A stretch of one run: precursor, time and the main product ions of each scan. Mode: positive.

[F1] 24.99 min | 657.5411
| m/z | rel. int. |
|---|---|
| 503.382 | 100 |
| 287.193 | 66 |
| 243.198 | 53 |
| 177.184 | 53 |
| 309.319 | 45 |
| 265.275 | 42 |
| 569.564 | 42 |
| 613.499 | 40 |
| 221.176 | 33 |
| 353.179 | 31 |
| 397.303 | 25 |
| 504.400 | 24 |
| 133.105 | 19 |
| 415.326 | 15 |
| 161.131 | 15 |
| 639.143 | 14 |
| 570.527 | 14 |
| 223.235 | 14 |
| 614.436 | 13 |
| 441.233 | 13 |
| 244.205 | 11 |
| 637.383 | 11 |
| 393.424 | 10 |
| 551.231 | 10 |
| 198.997 | 10 |
| 525.446 | 9 |
| 375.279 | 9 |
| 288.320 | 8 |

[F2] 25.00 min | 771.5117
| m/z | rel. int. |
|---|---|
| 547.498 | 100 |
| 357.330 | 66 |
| 265.256 | 52 |
| 309.248 | 45 |
| 727.631 | 45 |
| 353.235 | 44 |
| 683.583 | 38 |
| 221.229 | 36 |
| 177.178 | 34 |
| 441.453 | 28 |
| 397.253 | 25 |
| 507.539 | 21 |
| 639.422 | 18 |
| 548.493 | 16 |
| 485.360 | 16 |
| 684.675 | 15 |
| 728.678 | 15 |
| 753.555 | 14 |
| 463.538 | 12 |
| 551.572 | 11 |
| 595.597 | 11 |
| 459.518 | 10 |
| 529.386 | 9 |
| 401.076 | 9 |
| 312.755 | 9 |
| 503.314 | 8 |
| 398.208 | 8 |
| 445.170 | 7 |

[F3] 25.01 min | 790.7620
| m/z | rel. int. |
|---|---|
| 771.545 | 100 |
| 772.587 | 43 |
| 773.643 | 14 |
| 406.476 | 12 |
| 547.492 | 4 |
| 357.277 | 4 |

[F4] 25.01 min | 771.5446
| m/z | rel. int. |
|---|---|
| 547.491 | 100 |
| 357.238 | 79 |
| 727.681 | 66 |
| 313.303 | 63 |
| 265.243 | 50 |
| 177.213 | 49 |
| 309.238 | 47 |
| 353.257 | 45 |
| 683.636 | 44 |
| 221.195 | 33 |
| 397.236 | 31 |
| 441.271 | 22 |
| 728.757 | 18 |
| 548.437 | 17 |
| 223.204 | 17 |
| 358.353 | 17 |
| 639.564 | 13 |
| 529.351 | 12 |
| 485.238 | 12 |
| 463.523 | 11 |
| 684.556 | 11 |
| 507.544 | 11 |
| 595.512 | 10 |
| 269.234 | 10 |
| 551.538 | 10 |
| 665.256 | 10 |
| 314.387 | 9 |
| 267.258 | 8 |

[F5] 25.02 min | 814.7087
| m/z | rel. int. |
|---|---|
| 797.685 | 100 |
| 798.660 | 50 |
| 797.082 | 26 |
| 795.616 | 19 |
| 547.390 | 7 |
| 812.596 | 6 |
| 383.295 | 5 |
| 339.364 | 5 |
| 247.166 | 5 |
| 265.133 | 4 |
| 753.497 | 4 |
| 353.356 | 4 |

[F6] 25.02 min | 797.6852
| m/z | rel. int. |
|---|---|
| 547.444 | 100 |
| 383.193 | 60 |
| 709.540 | 49 |
| 339.345 | 49 |
| 265.237 | 47 |
| 353.234 | 41 |
| 309.203 | 41 |
| 397.305 | 34 |
| 753.474 | 33 |
| 221.149 | 28 |
| 441.233 | 22 |
| 548.463 | 19 |
| 754.478 | 17 |
| 485.563 | 16 |
| 533.540 | 15 |
| 515.560 | 15 |
| 710.738 | 15 |
| 577.486 | 12 |
| 175.048 | 11 |
| 779.659 | 11 |
| 529.500 | 11 |
| 691.526 | 10 |
| 503.391 | 10 |
| 603.504 | 10 |
| 665.577 | 10 |
| 489.545 | 10 |
| 384.317 | 9 |
| 621.605 | 9 |

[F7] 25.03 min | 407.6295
| m/z | rel. int. |
|---|---|
| 360.401 | 100 |
| 361.442 | 25 |

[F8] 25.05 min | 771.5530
| m/z | rel. int. |
|---|---|
| 547.529 | 100 |
| 357.282 | 88 |
| 727.691 | 71 |
| 313.312 | 65 |
| 309.204 | 64 |
| 265.306 | 58 |
| 683.575 | 52 |
| 353.286 | 35 |
| 397.266 | 34 |
| 221.207 | 31 |
| 267.314 | 22 |
| 548.498 | 21 |
| 639.503 | 21 |
| 441.369 | 20 |
| 753.282 | 18 |
| 684.590 | 18 |
| 665.277 | 18 |
| 358.354 | 18 |
| 728.717 | 17 |
| 595.531 | 16 |
| 529.282 | 15 |
| 551.417 | 15 |
| 175.146 | 14 |
| 485.212 | 14 |
| 269.304 | 14 |
| 507.536 | 13 |
| 314.321 | 13 |
| 463.453 | 12 |

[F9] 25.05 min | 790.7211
| m/z | rel. int. |
|---|---|
| 771.638 | 100 |
| 772.601 | 42 |
| 773.592 | 12 |
| 406.477 | 11 |
| 357.246 | 5 |
| 313.350 | 5 |
| 547.501 | 4 |

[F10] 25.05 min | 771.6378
| m/z | rel. int. |
|---|---|
| 547.380 | 100 |
| 357.238 | 84 |
| 313.315 | 63 |
| 683.480 | 54 |
| 309.295 | 50 |
| 265.275 | 43 |
| 353.326 | 42 |
| 727.574 | 39 |
| 177.175 | 37 |
| 397.434 | 28 |
| 221.101 | 26 |
| 728.681 | 22 |
| 485.366 | 18 |
| 441.368 | 17 |
| 639.534 | 16 |
| 507.522 | 15 |
| 551.505 | 15 |
| 684.661 | 15 |
| 358.341 | 13 |
| 267.226 | 12 |
| 459.325 | 12 |
| 463.565 | 11 |
| 548.383 | 11 |
| 223.115 | 10 |
| 595.625 | 10 |
| 445.084 | 10 |
| 311.316 | 9 |
| 665.480 | 9 |

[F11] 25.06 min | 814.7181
| m/z | rel. int. |
|---|---|
| 797.624 | 100 |
| 798.651 | 39 |
| 795.542 | 14 |
| 796.634 | 9 |
| 812.668 | 7 |
| 247.105 | 7 |
| 547.462 | 7 |
| 339.306 | 5 |
| 353.205 | 4 |

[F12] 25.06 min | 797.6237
| m/z | rel. int. |
|---|---|
| 547.435 | 100 |
| 383.379 | 54 |
| 309.368 | 45 |
| 753.548 | 40 |
| 339.362 | 38 |
| 265.284 | 38 |
| 177.162 | 33 |
| 397.313 | 33 |
| 709.657 | 31 |
| 353.401 | 29 |
| 441.261 | 19 |
| 548.481 | 18 |
| 754.465 | 15 |
| 665.690 | 15 |
| 710.688 | 12 |
| 777.658 | 12 |
| 381.470 | 11 |
| 559.337 | 11 |
| 533.513 | 10 |
| 779.533 | 9 |
| 382.693 | 9 |
| 666.627 | 8 |
| 293.306 | 8 |
| 503.287 | 8 |
| 267.303 | 7 |
| 485.220 | 7 |
| 751.620 | 7 |
| 310.295 | 7 |

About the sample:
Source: Halalkaliarchaeum desulfuricum
Acquired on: LTQ XL
Material: archaeal biomass lipid extract
Setting: hypersaline lake isolate
Project: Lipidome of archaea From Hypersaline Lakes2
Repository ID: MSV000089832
